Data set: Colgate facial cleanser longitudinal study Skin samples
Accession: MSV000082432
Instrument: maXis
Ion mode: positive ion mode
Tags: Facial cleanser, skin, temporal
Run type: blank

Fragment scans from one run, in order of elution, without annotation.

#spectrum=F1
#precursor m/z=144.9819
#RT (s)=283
m/z  intensité
102.974  14
103.954  32
121.964  100
144.979  100
$$$$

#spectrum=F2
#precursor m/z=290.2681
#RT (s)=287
m/z  intensité
137.094  5
171.043  7
183.218  9
237.075  7
242.244  18
243.244  7
255.166  5
259.219  5
273.184  6
287.152  6
288.244  6
290.272  100
$$$$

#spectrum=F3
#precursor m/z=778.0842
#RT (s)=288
m/z  intensité
215.971  19
217.119  15
235.976  19
238.882  13
247.918  12
261.112  29
274.134  13
293.204  13
295.060  13
305.222  24
368.120  17
483.233  12
529.135  14
537.326  16
547.304  15
549.403  20
561.396  13
561.966  25
595.337  14
693.992  100
695.026  19
736.024  19
736.069  13
737.038  22
739.416  14
751.427  14
776.417  18
778.090  34
$$$$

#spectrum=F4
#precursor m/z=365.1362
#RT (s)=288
m/z  intensité
141.092  8
180.117  16
265.108  6
303.183  7
305.142  9
319.188  13
337.168  5
341.175  16
349.255  8
363.151  19
363.186  14
363.268  17
365.139  100
$$$$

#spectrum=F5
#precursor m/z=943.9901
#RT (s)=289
m/z  intensité
223.098  10
225.064  13
245.153  10
293.098  9
307.149  10
309.172  9
317.062  4
380.165  5
380.208  7
417.162  13
442.216  8
477.198  6
480.459  16
502.302  9
504.802  8
514.225  9
521.182  10
562.347  8
565.120  9
565.307  6
615.146  3
630.954  7
662.908  2
688.240  12
759.252  5
771.318  10
889.571  5
943.992  100
$$$$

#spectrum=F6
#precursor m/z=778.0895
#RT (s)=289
m/z  intensité
175.076  13
197.079  17
211.026  13
229.157  12
233.974  13
291.123  13
295.942  12
317.178  15
321.138  12
354.204  14
365.139  11
369.185  16
449.957  18
465.277  16
498.250  12
521.980  12
524.983  13
562.381  12
575.357  13
672.396  14
684.098  11
692.895  15
694.000  100
694.985  16
695.024  12
736.039  21
761.438  15
778.087  26
$$$$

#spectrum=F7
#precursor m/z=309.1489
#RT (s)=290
m/z  intensité
128.064  59
131.087  60
137.063  56
163.086  21
166.077  65
173.099  54
191.136  64
201.102  75
204.138  75
210.078  38
215.145  100
227.125  53
231.173  68
262.095  42
267.106  41
281.135  36
307.182  33
307.213  44
$$$$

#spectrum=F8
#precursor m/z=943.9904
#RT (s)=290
m/z  intensité
125.063  9
137.060  9
209.090  5
255.029  9
267.054  18
314.126  8
339.172  5
340.781  6
348.129  9
397.112  8
442.057  10
461.281  6
535.315  7
545.144  4
565.125  8
565.278  5
567.264  5
583.179  5
635.047  5
682.881  4
698.291  7
752.364  7
756.070  4
761.078  5
906.164  10
915.968  8
916.297  4
943.982  100
$$$$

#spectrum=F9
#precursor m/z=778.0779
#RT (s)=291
m/z  intensité
153.003  22
162.956  14
203.114  22
227.916  14
237.946  16
263.084  17
272.260  17
285.127  20
294.236  16
297.929  21
299.690  16
300.830  19
317.926  14
331.197  14
355.207  26
368.986  14
375.205  17
453.219  19
509.170  17
521.143  13
560.338  13
561.982  28
595.223  17
693.990  100
696.402  16
736.047  30
741.378  16
775.559  17
$$$$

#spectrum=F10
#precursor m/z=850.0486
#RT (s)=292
m/z  intensité
247.996  3
290.100  4
298.992  4
359.951  3
389.950  3
391.931  3
422.009  3
441.254  3
452.955  4
462.992  4
471.951  4
512.042  4
543.959  13
559.290  3
583.982  6
634.015  3
635.974  5
655.967  6
675.980  18
676.984  4
695.989  4
790.986  3
808.000  100
808.095  3
809.004  16
814.426  3
847.310  5
850.053  29
$$$$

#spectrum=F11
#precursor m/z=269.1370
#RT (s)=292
m/z  intensité
172.952  10
190.131  22
195.175  17
223.203  11
228.242  13
229.216  17
247.238  17
250.146  6
251.233  10
252.240  10
253.220  15
267.156  10
269.139  100
$$$$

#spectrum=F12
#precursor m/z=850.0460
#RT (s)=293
m/z  intensité
167.939  3
207.967  3
215.973  4
236.958  7
245.940  5
246.923  4
248.917  5
250.922  3
277.920  3
297.935  5
317.937  6
319.943  4
353.191  4
359.945  4
411.939  4
431.944  3
445.213  3
524.257  3
543.956  5
563.967  4
652.255  3
655.986  5
675.977  10
808.001  100
808.994  14
809.072  4
847.572  3
850.047  31
$$$$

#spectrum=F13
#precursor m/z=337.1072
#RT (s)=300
m/z  intensité
83.018  26
107.084  17
187.146  22
189.110  15
195.140  13
211.136  13
261.214  21
269.232  20
271.132  11
273.178  24
275.964  19
277.145  13
277.201  20
277.260  14
282.050  13
289.165  13
299.035  11
311.186  13
313.144  12
313.205  11
318.202  10
321.162  9
321.200  20
331.224  40
333.166  8
335.130  14
335.186  19
335.219  100
$$$$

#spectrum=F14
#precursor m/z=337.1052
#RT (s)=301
m/z  intensité
100.071  4
149.097  5
159.080  7
171.100  5
173.115  10
209.107  6
243.117  6
258.252  5
311.188  8
331.205  4
335.183  8
335.223  13
337.107  100
$$$$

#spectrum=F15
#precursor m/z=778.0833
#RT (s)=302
m/z  intensité
149.090  12
215.145  18
269.938  15
295.194  14
300.935  21
317.936  18
319.019  17
319.237  19
329.140  10
355.130  14
365.148  12
367.991  11
402.914  17
411.261  10
427.161  11
443.913  11
449.956  14
450.327  13
488.992  12
510.209  11
541.968  22
560.984  13
579.967  11
621.413  11
693.986  100
694.980  21
695.014  12
736.032  21
$$$$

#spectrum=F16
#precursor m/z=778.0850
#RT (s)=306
m/z  intensité
140.953  16
171.102  18
182.089  15
184.068  17
195.056  17
227.133  18
243.938  18
267.002  17
286.045  28
296.981  20
302.137  26
307.973  22
311.193  17
317.931  19
329.137  16
347.993  21
381.265  16
429.942  18
430.955  17
434.255  16
477.261  17
627.415  17
643.357  19
693.980  100
736.029  21
736.057  23
743.465  18
775.415  17
$$$$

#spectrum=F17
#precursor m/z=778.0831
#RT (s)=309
m/z  intensité
154.996  8
230.099  14
248.922  15
292.122  12
293.205  9
297.921  14
311.185  9
353.124  11
381.249  12
449.951  25
458.205  18
459.274  11
475.154  15
476.276  12
490.318  9
495.218  15
521.956  11
535.202  16
551.686  11
562.968  11
693.998  100
694.982  10
736.037  49
736.478  19
737.048  17
760.511  9
776.475  12
778.079  31
$$$$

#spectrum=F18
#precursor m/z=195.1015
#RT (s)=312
m/z  intensité
167.068  81
168.083  23
195.099  100
$$$$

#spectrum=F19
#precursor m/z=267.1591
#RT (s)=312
m/z  intensité
83.086  100
113.961  51
125.097  91
147.081  79
193.090  51
231.140  56
240.237  79
$$$$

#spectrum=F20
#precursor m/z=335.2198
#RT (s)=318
m/z  intensité
105.035  6
143.111  6
152.115  5
159.115  4
195.095  6
215.068  6
237.209  5
274.176  5
278.113  3
295.050  2
317.177  4
319.229  4
320.883  2
333.200  3
335.218  100
$$$$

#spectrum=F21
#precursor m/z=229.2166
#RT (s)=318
m/z  intensité
115.960  28
143.966  28
180.578  40
229.214  100
$$$$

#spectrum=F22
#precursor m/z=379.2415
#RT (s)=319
m/z  intensité
177.062  10
186.136  13
220.134  14
221.071  14
247.175  22
285.185  13
287.049  12
297.086  21
311.186  20
318.127  18
319.227  10
323.186  11
340.203  6
356.194  6
362.167  13
377.234  13
379.245  100
$$$$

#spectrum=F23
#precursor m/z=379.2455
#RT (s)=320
m/z  intensité
184.076  11
193.083  16
196.126  19
203.140  31
216.081  13
229.140  15
309.173  12
311.034  18
313.163  19
332.213  21
337.056  20
337.165  20
343.263  11
355.190  11
355.227  12
363.107  13
377.229  12
377.272  19
379.247  100
$$$$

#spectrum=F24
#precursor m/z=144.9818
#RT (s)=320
m/z  intensité
121.967  97
131.959  16
144.981  100
$$$$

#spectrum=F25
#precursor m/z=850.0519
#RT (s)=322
m/z  intensité
165.095  3
181.122  3
193.084  3
227.134  3
245.138  5
249.155  3
254.976  3
266.153  3
316.941  4
319.927  4
339.176  4
339.942  6
365.153  3
368.993  3
404.953  2
427.115  3
431.942  7
451.949  8
461.981  3
501.002  3
599.310  3
656.002  4
675.938  3
675.985  5
678.942  3
808.000  100
809.010  21
850.043  42
$$$$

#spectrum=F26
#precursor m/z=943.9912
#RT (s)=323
m/z  intensité
203.159  6
221.111  5
299.220  6
311.128  14
321.087  4
368.209  7
371.248  2
377.201  7
417.218  3
464.010  5
465.240  5
477.274  9
492.271  9
502.177  4
549.310  5
559.220  3
571.535  5
601.259  5
610.384  5
697.245  6
735.197  7
745.416  5
746.348  4
792.397  5
828.446  4
861.167  6
943.996  100
$$$$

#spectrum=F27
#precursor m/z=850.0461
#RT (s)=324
m/z  intensité
175.989  6
245.932  6
247.928  4
253.145  4
277.949  4
311.115  3
317.936  5
319.934  5
320.913  6
322.147  4
350.968  3
411.962  4
451.949  8
471.964  4
493.277  3
503.339  3
538.280  3
543.959  4
564.990  4
583.984  5
601.309  4
655.973  4
675.972  19
676.012  5
709.165  3
808.004  100
809.009  13
850.045  60
$$$$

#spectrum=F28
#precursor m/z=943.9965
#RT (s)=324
m/z  intensité
142.936  65
185.078  83
227.133  86
291.094  67
293.046  62
300.123  100
327.165  50
339.138  56
353.206  58
377.235  54
386.068  51
401.151  69
404.058  64
416.907  51
479.121  43
491.103  61
510.171  75
529.257  50
620.314  60
633.255  49
661.342  75
668.383  81
704.416  50
756.418  83
819.336  71
877.341  46
900.992  50
927.459  62
$$$$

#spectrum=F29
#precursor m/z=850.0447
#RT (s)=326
m/z  intensité
99.043  7
245.924  6
266.014  5
269.941  5
319.927  7
325.151  9
329.988  5
354.220  7
361.208  8
411.225  7
431.942  10
435.361  5
450.015  7
451.952  10
472.967  6
480.014  5
563.967  11
655.914  5
655.958  6
655.996  7
657.979  5
675.997  18
696.003  8
807.997  100
809.005  18
810.016  5
810.319  6
850.039  53
$$$$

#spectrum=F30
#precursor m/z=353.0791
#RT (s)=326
m/z  intensité
173.129  26
275.193  5
285.063  17
303.184  20
303.219  5
308.195  4
313.308  18
327.164  10
332.183  3
333.202  12
351.207  8
353.079  100
$$$$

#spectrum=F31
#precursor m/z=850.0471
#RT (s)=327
m/z  intensité
105.068  4
175.989  4
216.958  5
234.963  4
245.141  5
245.940  4
247.929  5
317.160  4
319.935  4
320.914  4
340.916  4
359.948  10
411.950  6
451.958  4
514.658  5
515.266  4
563.976  7
564.976  4
582.292  5
655.978  4
675.976  9
676.993  5
807.942  4
808.002  100
809.006  12
810.007  8
848.458  4
850.051  46
$$$$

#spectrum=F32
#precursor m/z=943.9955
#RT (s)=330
m/z  intensité
169.118  5
185.056  8
191.139  8
275.129  9
293.169  5
325.155  11
325.204  9
401.315  6
411.226  7
424.281  8
428.117  9
435.273  6
442.284  5
475.277  6
483.198  11
631.247  3
650.330  3
681.261  6
683.415  4
697.448  5
725.437  4
765.388  7
870.564  3
909.271  2
943.994  100
$$$$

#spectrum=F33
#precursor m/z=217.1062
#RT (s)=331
m/z  intensité
81.070  10
141.052  13
207.064  17
217.104  100
$$$$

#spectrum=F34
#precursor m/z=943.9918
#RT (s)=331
m/z  intensité
177.060  10
255.069  11
256.174  7
260.216  12
277.225  6
281.127  11
321.165  9
372.186  9
448.280  6
499.278  5
515.273  7
519.240  10
535.317  6
589.334  9
613.104  7
617.024  4
633.013  5
651.367  8
690.099  7
697.401  9
705.241  4
763.290  8
766.196  6
800.382  5
877.929  9
893.383  7
923.507  8
943.996  100
$$$$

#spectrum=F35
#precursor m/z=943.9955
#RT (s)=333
m/z  intensité
227.130  12
241.157  7
257.024  9
308.162  7
345.164  6
359.170  7
386.230  9
389.196  6
405.257  12
481.293  7
509.283  10
559.291  5
577.207  7
623.031  6
683.368  5
692.421  7
740.236  8
740.319  6
774.933  5
859.592  6
885.558  5
907.687  5
926.524  4
937.944  5
943.999  100
$$$$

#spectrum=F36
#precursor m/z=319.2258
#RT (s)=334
m/z  intensité
147.809  19
205.079  72
264.074  77
268.129  70
270.984  91
271.111  100
303.187  67
303.290  67
315.293  35
$$$$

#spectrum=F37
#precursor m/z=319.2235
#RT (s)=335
m/z  intensité
103.021  11
127.075  16
149.061  13
178.170  12
193.196  23
199.167  9
224.068  10
235.207  12
248.062  14
273.108  9
274.209  12
275.981  13
276.171  5
277.217  21
277.307  7
279.197  11
285.168  11
303.281  14
317.197  19
319.221  100
$$$$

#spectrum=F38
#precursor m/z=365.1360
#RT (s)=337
m/z  intensité
151.108  18
189.108  31
227.060  19
235.124  20
235.201  29
255.120  6
263.172  32
271.045  23
283.165  21
301.794  18
305.141  12
305.229  20
306.142  31
317.151  27
317.202  23
337.165  25
363.189  15
363.214  16
365.133  100
$$$$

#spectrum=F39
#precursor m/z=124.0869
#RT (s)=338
m/z  intensité
107.065  15
124.088  100
$$$$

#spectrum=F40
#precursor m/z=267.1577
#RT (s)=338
m/z  intensité
95.083  77
117.073  58
173.097  14
207.215  100
209.120  52
209.190  44
231.136  46
251.199  69
251.238  58
$$$$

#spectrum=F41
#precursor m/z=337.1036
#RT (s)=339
m/z  intensité
163.021  7
177.998  10
251.139  4
271.114  4
272.159  7
274.747  6
297.282  6
313.147  5
332.208  5
335.187  10
337.104  100
$$$$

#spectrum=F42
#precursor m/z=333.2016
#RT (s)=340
m/z  intensité
105.030  8
125.950  11
149.060  8
166.137  13
235.128  9
243.055  9
253.797  2
269.312  4
296.238  13
315.198  10
331.264  13
333.207  100
$$$$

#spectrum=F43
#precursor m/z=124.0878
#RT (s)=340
m/z  intensité
103.054  18
124.089  100
$$$$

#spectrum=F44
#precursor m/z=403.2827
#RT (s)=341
m/z  intensité
111.081  14
181.087  9
195.115  9
294.216  5
296.289  6
299.116  9
339.215  7
343.199  10
349.249  10
385.257  6
401.249  5
401.283  28
403.282  100
$$$$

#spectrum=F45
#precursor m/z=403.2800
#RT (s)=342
m/z  intensité
282.280  100
283.288  63
285.182  57
325.842  18
340.217  23
343.122  29
347.255  33
367.283  28
385.284  20
387.289  14
401.284  59
$$$$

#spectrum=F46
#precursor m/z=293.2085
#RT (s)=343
m/z  intensité
80.103  20
95.084  87
149.126  52
155.118  100
193.114  56
200.011  67
229.040  28
231.097  57
235.134  19
270.048  37
275.196  60
276.192  13
277.215  46
$$$$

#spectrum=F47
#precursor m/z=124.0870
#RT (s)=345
m/z  intensité
83.054  18
124.086  100
$$$$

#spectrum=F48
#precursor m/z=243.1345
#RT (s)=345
m/z  intensité
103.077  27
135.116  20
143.110  11
206.200  12
209.154  18
243.133  100
$$$$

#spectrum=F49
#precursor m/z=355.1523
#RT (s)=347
m/z  intensité
111.081  14
125.104  22
161.094  25
163.117  16
268.118  12
285.219  19
294.198  17
295.204  13
311.203  18
324.319  15
331.298  24
332.292  17
334.320  19
337.158  18
350.293  5
353.139  13
353.252  18
353.293  16
355.150  100
$$$$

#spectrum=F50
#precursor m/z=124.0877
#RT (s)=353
m/z  intensité
123.965  31
124.042  39
124.088  100
$$$$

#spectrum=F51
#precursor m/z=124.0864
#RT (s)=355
m/z  intensité
105.951  6
124.087  100
$$$$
